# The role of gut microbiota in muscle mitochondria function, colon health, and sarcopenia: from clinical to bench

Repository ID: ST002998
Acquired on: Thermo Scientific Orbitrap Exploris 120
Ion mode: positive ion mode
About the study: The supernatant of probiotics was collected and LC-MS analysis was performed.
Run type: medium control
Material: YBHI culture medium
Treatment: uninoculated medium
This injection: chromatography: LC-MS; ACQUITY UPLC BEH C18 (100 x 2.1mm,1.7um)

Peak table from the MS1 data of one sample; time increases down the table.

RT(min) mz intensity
0.33 309.2 1.7e6
0.33 241.1 1.7e6
0.33 193.1 1.5e6
0.33 384.3 1.5e6
0.33 295.2 1.4e6
0.33 311.2 1.4e6
0.33 146.1 1.4e6
0.33 321.2 1.4e6
0.33 147.1 1.3e6
0.33 281.2 1.2e6
0.33 273.2 1.2e6
0.33 174.1 1.2e6
0.33 320.2 1.1e6
0.33 255.1 9.9e5
0.33 161.1 9.7e5
0.33 203.1 9.6e5
0.33 301.2 9.5e5
0.33 231.1 9.1e5
0.33 201.1 9.0e5
0.33 319.2 8.9e5
0.33 217.1 8.9e5
0.33 335.2 8.8e5
0.33 316.2 8.8e5
0.33 326.2 8.7e5
0.33 187.1 8.5e5
0.33 259.1 8.5e5
0.33 216.1 8.4e5
0.33 230.2 8.0e5
0.33 333.2 7.6e5
0.33 312.2 7.0e5
0.33 367.3 6.9e5
0.33 370.3 6.4e5
0.33 292.2 6.4e5
0.33 435.4 6.0e5
0.33 299.2 5.7e5
0.33 186.1 5.1e5
0.33 133.1 5.0e5
0.33 117.1 4.9e5
0.33 404.3 4.9e5
0.33 366.2 4.9e5
0.33 185.1 4.8e5
0.33 426.3 4.8e5
0.33 325.2 4.6e5
0.33 313.2 4.5e5
0.33 286.1 4.3e5
0.33 275.1 3.8e5
0.33 634.5 3.8e5
0.33 257.1 3.7e5
0.33 348.3 3.6e5
0.33 334.1 3.5e5
0.33 178.1 3.4e5
0.33 400.3 3.4e5
0.33 240.2 3.2e5
0.33 305.2 3.1e5
0.33 656.2 3.1e5
0.33 494.4 3.1e5
0.33 344.2 2.9e5
0.33 389.3 2.7e5
0.33 248.1 2.5e5
0.33 711.5 2.4e5
0.33 345.2 2.4e5
0.33 704.5 2.3e5
0.34 167.1 2.9e6
0.34 223.2 2.6e6
0.34 229.1 1.6e6
0.34 287.2 1.4e6
0.34 199.1 1.3e6
0.34 392.3 1.2e6
0.34 215.1 7.3e5
0.34 276.2 4.9e5
0.34 275.3 4.3e5
0.34 453.3 4.1e5
0.34 232.1 2.9e5
0.34 552.3 2.6e5
0.36 176.1 1.2e6
0.36 414.2 6.3e5
0.36 430.2 5.7e5
0.36 378.2 5.4e5
0.36 452.2 5.3e5
0.36 306.1 3.8e5
0.36 307.1 3.6e5
0.36 487.3 3.2e5
0.37 300.1 6.2e5
0.37 350.1 3.4e5
0.37 358.3 2.7e5
0.42 144.1 1.3e6
0.42 106.1 7.8e5
0.43 174.1 1.9e6
0.43 255.1 1.7e6
0.43 104.1 8.7e5
0.43 281.2 8.3e5
0.43 190.1 6.3e5
0.43 161.1 5.8e5
0.44 229.1 2.8e6
0.44 232.1 1.4e6
0.44 95.1 1.4e6
0.44 210.1 1.1e6
0.44 203.1 9.4e5
0.44 179.1 8.8e5
0.44 316.2 7.1e5
